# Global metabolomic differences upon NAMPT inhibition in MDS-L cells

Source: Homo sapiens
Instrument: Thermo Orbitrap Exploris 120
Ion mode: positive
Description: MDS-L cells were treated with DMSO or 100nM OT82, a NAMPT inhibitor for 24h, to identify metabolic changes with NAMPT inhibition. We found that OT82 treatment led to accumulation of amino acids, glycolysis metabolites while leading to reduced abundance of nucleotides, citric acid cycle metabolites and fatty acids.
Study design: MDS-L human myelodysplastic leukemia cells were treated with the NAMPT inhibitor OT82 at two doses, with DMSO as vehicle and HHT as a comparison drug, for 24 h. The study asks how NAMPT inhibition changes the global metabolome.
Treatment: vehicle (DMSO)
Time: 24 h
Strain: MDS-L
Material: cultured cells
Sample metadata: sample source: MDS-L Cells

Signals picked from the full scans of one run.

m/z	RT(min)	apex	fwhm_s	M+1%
217.003	1.69	9.6e4	2	-
96.961	1.69	9.0e4	2	-
301.888	1.69	8.8e4	2	-
174.977	1.69	8.5e4	3	-
163.940	1.69	8.1e4	2	-
299.889	1.69	8.1e4	2	-
231.916	1.69	7.9e4	2	-
170.469	1.69	7.3e4	2	-
293.855	1.69	7.0e4	1	-
261.891	1.69	7.0e4	2	-
128.951	1.69	6.7e4	2	-
169.998	1.69	6.6e4	2	-
270.887	1.69	6.4e4	2	-
175.977	1.69	6.3e4	2	-
177.477	1.69	6.2e4	2	-
252.886	1.69	6.0e4	1	-
101.012	1.69	6.0e4	4	-
117.935	1.69	5.9e4	2	-
483.817	1.69	5.9e4	2	-
135.945	1.69	5.8e4	2	-
187.957	1.69	5.7e4	5	-
265.886	1.69	5.7e4	1	-
270.910	1.69	5.4e4	2	-
570.713	1.69	5.3e4	1	-
264.381	1.69	5.3e4	2	-
466.818	1.69	5.2e4	2	-
483.797	1.69	4.8e4	1	-
283.370	1.69	4.6e4	2	-
345.895	1.69	4.6e4	2	-
457.817	1.69	4.6e4	2	-
355.855	1.69	4.6e4	2	-
501.807	1.69	4.6e4	2	-
177.972	1.69	4.5e4	2	-
190.988	1.69	4.3e4	2	-
285.400	1.69	4.3e4	1	-
480.833	1.69	4.3e4	2	-
169.977	1.69	4.2e4	6	-
484.828	1.69	4.1e4	2	-
257.902	1.69	4.0e4	4	-
112.976	1.69	4.0e4	3	-
304.892	1.69	3.9e4	2	-
203.972	1.69	3.6e4	2	-
272.894	1.69	3.5e4	1	-
145.929	1.69	3.5e4	2	-
146.982	1.69	3.3e4	3	-
190.003	1.69	3.0e4	1	-
526.839	1.69	2.8e4	3	-
128.904	1.69	1.2e5	56	-
197.992	1.69	5.5e4	2	-
224.989	1.69	4.0e4	48	-
172.996	1.69	3.7e4	3	-
217.998	1.69	3.2e4	2	-
249.939	1.69	2.8e4	1	-
155.003	1.69	2.6e4	3	-
194.118	1.70	3.8e5	2	8
170.096	1.70	1.8e5	67	-
128.071	1.70	8.6e4	65	-
110.522	1.70	7.2e4	1	-
100.040	1.70	5.3e4	36	-
365.194	1.70	4.4e4	18	-
143.082	1.70	2.8e4	56	-
124.039	1.70	1.2e5	66	-
118.050	1.70	5.4e4	64	-
98.060	1.70	3.8e4	25	-
143.070	1.70	2.6e4	53	-
271.227	1.70	5.2e4	59	-
183.988	1.70	3.5e4	2	-
247.167	1.71	4.9e5	1	10
242.100	1.71	1.3e5	2	-
173.078	1.72	2.2e5	1	-
143.034	1.72	1.1e5	65	-
110.522	1.72	1.0e5	1	-
91.028	1.72	7.2e4	5	-
120.027	1.72	3.3e4	7	-
98.016	1.72	2.9e4	2	-
178.123	1.72	7.2e4	2	-
151.097	1.72	4.3e4	1	-
184.058	1.73	6.3e4	4	-
243.183	1.73	6.2e4	1	-
158.081	1.73	5.2e4	63	-
100.112	1.73	4.8e4	57	-
147.031	1.73	4.5e4	8	-
263.935	1.74	1.2e5	2	-
256.850	1.74	8.9e4	1	-
302.196	1.74	7.6e4	1	-
230.140	1.74	6.0e4	1	-
351.243	1.74	5.2e4	1	-
146.081	1.74	4.1e4	51	-
162.076	1.74	2.6e4	8	-
712.650	1.74	4.7e5	1	-
621.444	1.74	4.2e5	1	-
621.319	1.74	3.7e5	1	-
621.570	1.74	3.1e5	1	-
623.318	1.74	2.9e5	1	-
710.508	1.74	2.9e5	1	-
827.755	1.74	2.5e5	1	-
623.569	1.74	2.2e5	1	-
263.684	1.74	1.4e5	1	-
267.985	1.74	1.1e5	2	-
166.086	1.74	9.2e4	2	-
210.112	1.74	7.3e4	4	-
623.068	1.74	7.1e4	1	-
222.113	1.74	4.3e4	6	-
242.175	1.74	4.0e4	1	-
154.475	1.74	3.3e4	6	-
157.086	1.74	3.2e4	15	-
135.970	1.74	2.8e4	49	-
217.105	1.75	4.9e5	1	-
831.090	1.75	4.3e5	1	-
830.589	1.75	3.9e5	1	141
232.154	1.75	3.6e5	1	14
706.083	1.75	2.7e5	1	-
706.370	1.75	2.7e5	1	-
623.444	1.75	2.5e5	1	-
711.934	1.75	2.3e5	1	-
623.193	1.75	2.1e5	1	73
195.123	1.75	1.9e5	1	-
830.421	1.75	1.9e5	1	-
831.424	1.75	1.7e5	1	-
823.763	1.75	1.6e5	1	-
712.793	1.75	1.5e5	1	-
823.596	1.75	1.5e5	1	-
708.225	1.75	1.4e5	1	-
324.420	1.75	8.8e4	1	-
620.073	1.75	7.9e4	1	-
192.138	1.75	7.4e4	2	-
667.344	1.75	6.4e4	1	-
708.368	1.75	1.9e5	1	-
705.940	1.75	1.8e5	1	-
708.512	1.75	1.6e5	1	-
826.262	1.75	1.3e5	1	-
826.095	1.75	1.1e5	1	93
826.596	1.75	9.5e4	1	-
708.655	1.75	8.7e4	1	-
317.882	1.75	6.9e4	1	-
304.864	1.75	6.7e4	1	-
317.714	1.75	6.4e4	2	-
708.080	1.75	5.6e4	1	-
236.128	1.75	2.7e4	3	-
181.996	1.75	2.7e4	4	-
389.254	1.75	1.7e5	1	-
314.092	1.75	1.1e5	1	-
170.469	1.75	9.5e4	3	-
116.524	1.75	4.2e4	3	-
102.509	1.75	4.1e4	6	-
177.477	1.75	3.7e4	1	-
173.030	1.75	3.7e4	27	-
292.443	1.76	3.5e5	1	-
362.987	1.76	2.3e5	1	47
290.591	1.76	2.2e5	1	-
290.791	1.76	2.1e5	1	-
347.226	1.76	1.8e5	1	-
347.427	1.76	1.7e5	1	-
363.237	1.76	1.7e5	1	-
256.175	1.76	1.6e5	1	-
80.050	1.76	1.4e5	7	-
290.992	1.76	1.4e5	1	-
176.074	1.76	1.4e5	2	-
88.509	1.76	1.3e5	52	-
146.118	1.76	1.2e5	1	-
336.720	1.76	1.0e5	1	-
157.989	1.76	9.8e4	9	-
347.628	1.76	7.7e4	1	-
101.012	1.76	7.3e4	4	-
583.378	1.76	6.8e4	2	-
178.991	1.76	6.3e4	54	-
281.786	1.76	5.7e4	1	-
181.988	1.76	3.9e4	47	-
95.044	1.76	3.8e4	6	-
183.988	1.76	3.5e4	3	-
141.983	1.76	3.3e4	4	-
200.991	1.76	3.1e4	4	-
152.995	1.76	2.8e4	8	-
110.522	1.76	1.4e5	3	-
117.960	1.76	1.4e5	7	-
281.185	1.76	9.4e4	1	-
275.110	1.76	8.2e4	1	-
208.133	1.76	4.6e4	2	-
123.040	1.76	4.1e4	4	-
328.203	1.77	2.0e5	1	-
313.397	1.77	1.4e5	1	-
313.798	1.77	8.2e4	1	-
370.033	1.77	7.5e4	1	-
112.967	1.77	6.8e4	9	-
490.818	1.77	6.4e4	2	-
319.399	1.77	6.3e4	1	-
224.128	1.77	5.1e4	4	-
173.081	1.77	3.3e4	14	-
141.091	1.77	3.1e4	9	-
305.157	1.77	3.7e5	1	-
300.202	1.77	3.5e5	2	-
320.700	1.77	3.5e5	1	-
115.964	1.77	3.2e5	10	-
283.175	1.77	3.2e5	1	-
156.991	1.77	2.3e5	5	-
320.951	1.77	2.2e5	1	-
157.084	1.77	2.1e5	3	-
328.454	1.77	1.2e5	1	-
391.495	1.77	1.1e5	1	-
158.986	1.77	9.3e4	5	-
